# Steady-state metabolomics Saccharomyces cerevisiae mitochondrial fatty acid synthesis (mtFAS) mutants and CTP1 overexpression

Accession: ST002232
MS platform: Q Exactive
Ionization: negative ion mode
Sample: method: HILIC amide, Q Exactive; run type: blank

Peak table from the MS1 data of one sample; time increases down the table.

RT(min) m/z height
6.19 144.021 1.3e6
6.19 183.031 1.2e6
6.19 142.041 1.2e6
6.19 116.935 1.2e6
6.19 167.037 1.1e6
6.19 132.021 1.1e6
6.19 168.032 1.1e6
6.19 140.026 1.0e6
6.19 119.037 9.6e5
6.19 103.921 9.2e5
6.19 171.032 8.3e5
6.19 114.010 8.3e5
6.19 129.924 8.1e5
6.19 142.016 8.1e5
6.19 185.047 8.0e5
6.19 174.031 8.0e5
6.19 198.042 7.2e5
6.19 184.027 7.0e5
6.19 181.052 6.5e5
6.19 109.942 6.2e5
6.19 199.063 6.2e5
6.19 157.016 6.2e5
6.20 410.205 2.4e6
6.20 248.961 2.3e6
6.20 275.011 2.2e6
6.20 316.948 1.3e6
6.20 508.241 9.7e5
6.21 94.005 2.5e6
6.21 248.973 1.5e6
6.21 244.985 1.2e6
6.21 180.990 1.1e6
6.21 236.979 1.0e6
6.21 96.021 9.1e5
6.21 110.000 9.0e5
6.21 118.016 8.9e5
6.21 154.943 8.4e5
6.21 180.973 8.2e5
6.21 129.976 7.9e5
6.21 202.977 7.7e5
6.21 144.924 6.9e5
6.21 226.085 6.1e5
6.21 85.004 2.0e6
6.21 182.989 1.8e6
6.21 136.002 7.9e5
6.21 79.957 6.9e5
6.22 93.010 3.3e6
6.22 125.929 9.5e5
6.22 115.921 3.4e6
6.22 111.000 2.9e6
6.22 93.021 1.4e6
6.22 100.934 1.4e6
6.22 130.993 8.1e5
6.22 102.957 7.3e5
6.22 194.989 6.9e5
6.22 144.992 5.9e5
6.23 138.031 7.0e5
6.23 137.011 6.7e5
6.23 140.940 1.5e6
6.24 106.045 1.3e6
6.24 169.930 1.0e6
6.24 179.934 9.1e5
6.24 127.889 9.0e5
6.25 410.205 2.3e6
6.25 508.241 9.1e5
6.25 478.192 7.8e5
6.25 194.936 8.8e5
6.26 93.010 3.4e6
6.26 223.928 1.7e6
6.26 140.940 1.5e6
6.27 100.934 1.3e6
6.27 316.948 3.2e6
6.27 180.973 1.8e6
6.27 179.989 1.7e6
6.27 384.935 1.4e6
6.27 508.241 1.3e6
6.27 129.976 1.3e6
6.27 117.929 1.2e6
6.27 452.923 1.1e6
6.27 478.192 1.0e6
6.27 102.957 9.8e5
6.27 481.242 9.0e5
6.27 434.205 6.4e5
6.27 170.044 6.2e5
6.27 238.932 6.1e5
6.27 384.178 6.0e5
6.28 115.921 3.2e6
6.28 194.974 2.8e6
6.28 111.000 1.6e6
6.28 196.972 1.3e6
6.28 236.979 7.2e5
6.28 248.973 1.1e6
6.28 182.989 9.0e5
6.29 82.041 2.9e6
6.29 82.030 2.3e6
6.29 155.037 2.2e6
6.29 162.068 2.2e6
6.29 178.099 1.8e6
6.29 264.100 1.5e6
6.29 148.063 1.4e6
6.29 227.105 1.4e6
6.29 135.945 1.3e6
6.29 243.100 1.2e6
6.29 230.105 8.3e5
6.29 215.105 8.2e5
6.29 160.071 8.0e5
6.29 232.084 7.1e5
6.29 218.105 6.9e5
6.29 120.061 6.4e5
6.29 176.094 6.2e5
6.30 277.009 1.6e6
6.31 237.089 3.5e6
6.31 119.025 2.8e6
6.31 142.041 2.2e6
6.31 170.047 2.0e6
6.31 238.085 1.9e6
6.31 239.105 1.8e6
6.31 135.945 1.7e6
6.31 108.040 1.7e6
6.31 99.020 1.5e6
6.31 201.078 1.5e6
6.31 115.031 1.4e6
6.31 266.116 1.2e6
6.31 79.030 1.2e6
6.31 251.105 1.0e6
6.31 214.093 7.9e5
6.31 137.941 7.3e5
6.31 77.014 7.1e5
6.31 132.061 7.0e5
6.31 253.084 6.6e5
6.33 132.021 1.9e6
6.33 96.960 6.7e5
6.33 115.921 2.5e6
6.33 196.972 1.1e6
6.33 248.973 1.1e6
6.33 244.985 9.5e5
6.33 135.020 9.3e5
6.33 182.989 8.1e5
6.33 136.002 6.4e5
6.33 194.989 6.1e5
6.34 130.931 1.1e6
6.34 99.926 8.7e5
6.34 82.041 2.5e6
6.34 188.094 2.5e6
6.34 162.068 2.4e6
6.34 187.063 2.3e6
6.34 211.074 2.3e6
6.34 174.079 2.1e6
6.34 266.116 1.6e6
6.34 148.063 1.5e6
6.34 164.047 1.5e6
6.34 164.083 1.5e6
6.34 203.094 1.5e6
6.34 81.046 1.5e6
6.34 158.073 1.4e6
6.34 191.094 1.4e6
6.34 187.074 1.4e6
6.34 138.068 1.4e6
6.34 134.060 1.3e6
6.34 166.062 1.2e6
6.34 119.062 1.1e6
6.34 176.083 9.5e5
6.34 249.089 9.0e5
6.34 152.047 8.7e5
6.34 170.073 6.6e5
6.35 105.046 3.3e6
6.35 200.094 3.2e6
6.35 161.047 3.2e6
6.35 158.047 3.1e6
6.35 196.063 3.1e6
6.35 183.068 3.0e6
6.35 173.047 3.0e6
6.35 210.079 3.0e6
6.35 252.100 3.0e6
6.35 95.025 2.9e6
6.35 194.974 2.8e6
6.35 146.073 2.8e6
6.35 135.068 2.7e6
6.35 94.005 2.7e6
6.35 169.052 2.6e6
6.35 212.094 2.6e6
6.35 182.047 2.5e6
6.35 202.074 2.5e6
6.35 156.057 2.5e6
6.35 123.057 2.4e6
6.35 82.030 2.3e6
6.35 227.105 2.3e6
6.35 185.083 2.3e6
6.35 214.074 2.2e6
6.35 162.079 2.1e6
6.35 96.057 2.1e6
6.35 160.052 2.1e6
6.35 150.031 2.0e6
6.35 223.074 2.0e6
6.35 199.074 2.0e6
6.35 239.105 2.0e6
6.35 264.100 1.9e6
6.35 201.090 1.9e6
6.35 118.005 1.9e6
6.35 135.032 1.8e6
6.35 158.036 1.8e6
6.35 134.073 1.8e6
6.35 160.063 1.8e6
6.35 108.057 1.8e6
6.35 200.058 1.6e6
6.35 188.058 1.6e6
6.35 111.020 1.6e6
6.35 216.089 1.5e6
6.35 137.036 1.5e6
6.35 151.052 1.5e6
6.35 251.105 1.4e6
6.35 243.100 1.4e6
6.35 190.074 1.4e6
6.35 255.100 1.4e6
6.35 123.020 1.3e6
6.35 229.084 1.3e6
6.35 125.036 1.3e6
6.35 104.026 1.3e6
6.35 278.116 1.2e6
6.35 93.021 1.2e6
6.35 181.052 1.2e6
6.35 215.105 1.2e6
6.35 177.042 1.1e6
6.35 241.084 1.1e6
6.35 165.078 1.1e6
6.35 195.068 1.1e6
6.35 240.100 1.1e6
6.35 203.058 1.1e6
6.35 291.111 1.1e6
6.35 162.031 1.1e6
6.35 138.031 1.1e6
6.35 98.025 1.1e6
6.35 205.073 1.0e6
6.35 250.085 1.0e6
6.35 241.121 9.9e5
6.35 279.111 9.8e5
6.35 293.127 9.8e5
6.35 276.100 9.7e5
6.35 332.138 9.7e5
6.35 197.083 9.6e5
6.35 181.930 9.5e5
6.35 235.074 9.2e5
6.35 240.089 9.1e5
6.35 217.073 9.1e5
6.35 208.063 9.1e5
6.35 209.058 9.1e5
6.35 222.079 9.0e5
6.35 174.042 9.0e5
6.35 212.058 8.7e5
6.35 189.042 8.6e5
6.35 257.116 8.5e5
6.35 305.127 8.5e5
6.35 290.116 8.2e5
6.35 136.015 8.1e5
6.35 215.069 8.1e5
6.35 163.026 8.0e5
6.35 179.058 8.0e5
6.35 197.058 8.0e5
6.35 178.062 8.0e5
6.35 230.068 7.9e5
6.35 84.029 7.8e5
6.35 253.084 7.7e5
6.35 254.116 7.7e5
6.35 226.085 7.7e5
6.35 218.068 7.7e5
6.35 215.094 7.6e5
6.35 303.111 7.6e5
6.35 265.120 7.5e5
6.35 263.105 7.5e5
6.35 176.058 7.5e5
6.35 202.110 7.4e5
6.35 262.085 7.4e5
6.35 123.068 7.3e5
6.35 207.089 7.3e5
6.35 307.142 7.2e5
6.35 232.084 7.2e5
6.35 227.069 7.1e5
6.35 185.058 6.9e5
6.35 197.047 6.7e5
6.35 282.111 6.6e5
6.35 281.116 6.5e5
6.35 344.137 6.5e5
6.35 228.100 6.3e5
6.35 92.014 6.3e5
6.35 121.005 6.2e5
6.35 201.042 6.2e5
6.35 204.053 6.2e5
6.35 224.069 6.1e5
6.35 267.111 6.0e5
6.35 205.966 6.0e5
6.35 130.993 6.0e5
6.35 217.084 6.0e5
6.35 259.095 5.9e5
6.35 216.053 5.8e5
6.35 117.021 3.4e6
6.35 147.031 2.9e6
6.35 108.021 2.5e6
6.35 141.021 2.1e6
6.35 124.015 1.7e6
6.35 102.010 1.5e6
6.35 144.021 1.3e6
6.35 80.002 1.3e6
6.35 145.016 1.2e6
6.35 103.018 1.1e6
6.35 97.005 1.1e6
6.35 90.013 8.8e5
6.35 156.032 8.1e5
6.36 478.192 1.0e6
6.36 316.948 3.3e6
6.36 115.921 2.5e6
6.36 111.000 2.1e6
6.36 180.973 1.9e6
6.36 384.935 1.3e6
6.36 129.976 1.2e6
6.36 508.241 1.2e6
6.36 100.934 9.7e5
6.36 102.957 9.3e5
6.37 174.983 2.4e6
6.37 180.990 8.7e5
6.37 82.030 2.2e6
6.37 82.041 1.9e6
6.37 134.060 1.3e6
6.37 81.046 1.1e6
6.37 122.056 9.2e5
6.38 155.037 3.3e6
6.38 196.063 3.1e6
6.38 223.074 2.6e6
6.38 182.047 2.4e6
6.38 159.031 2.3e6
6.38 132.021 1.5e6
6.38 146.047 1.1e6
6.38 119.037 1.0e6
6.38 197.058 9.7e5
6.38 173.066 8.7e5
6.38 317.127 7.6e5
6.38 262.084 7.3e5
6.38 176.094 7.1e5
6.38 176.058 6.7e5
6.38 186.042 6.6e5
6.38 158.047 3.0e6
6.38 149.047 2.7e6
6.38 143.037 2.5e6
6.38 147.032 2.1e6
6.38 187.074 1.7e6
6.38 160.063 1.5e6
6.38 135.945 1.4e6
6.38 276.100 9.4e5
6.38 199.082 7.6e5
6.38 134.056 7.5e5
6.38 148.071 6.9e5
6.38 268.095 5.8e5
6.39 199.074 1.8e6
6.39 92.029 6.3e5
6.40 252.100 3.0e6
6.40 211.074 2.7e6
6.40 156.057 2.6e6
6.40 275.011 2.5e6
6.40 243.100 1.2e6
6.40 294.111 7.6e5
6.40 280.095 5.9e5
6.40 151.013 8.6e5
6.41 119.045 1.1e6
6.41 185.071 6.2e5
6.41 82.030 2.1e6
6.41 127.052 7.5e5
6.42 120.021 3.0e6
6.42 117.021 2.2e6
6.42 141.021 2.0e6
6.42 124.015 1.4e6
6.42 101.000 1.0e6
6.42 103.018 7.8e5
6.42 133.016 7.2e5
6.42 128.013 6.8e5
6.42 226.093 6.4e5
6.42 106.045 2.7e6
6.42 82.030 2.4e6
6.42 82.041 2.3e6
6.42 160.071 8.4e5
6.42 244.120 7.8e5
6.43 93.046 6.4e5
6.44 96.057 3.4e6
6.44 119.037 1.0e6
6.44 123.068 7.8e5
6.44 384.935 7.7e5
6.45 248.960 3.2e6
6.45 149.072 7.9e5
6.45 253.121 7.0e5
6.45 111.000 3.3e6
6.45 100.934 3.0e6
6.45 196.972 2.8e6
6.45 248.973 2.0e6
6.45 114.937 1.8e6
6.45 180.990 1.3e6
6.45 100.004 1.2e6
6.45 136.002 1.0e6
6.45 230.986 9.7e5
6.45 205.966 6.9e5
6.46 165.078 1.2e6
6.46 180.973 1.1e6
6.47 131.041 1.2e6
6.48 161.047 2.8e6
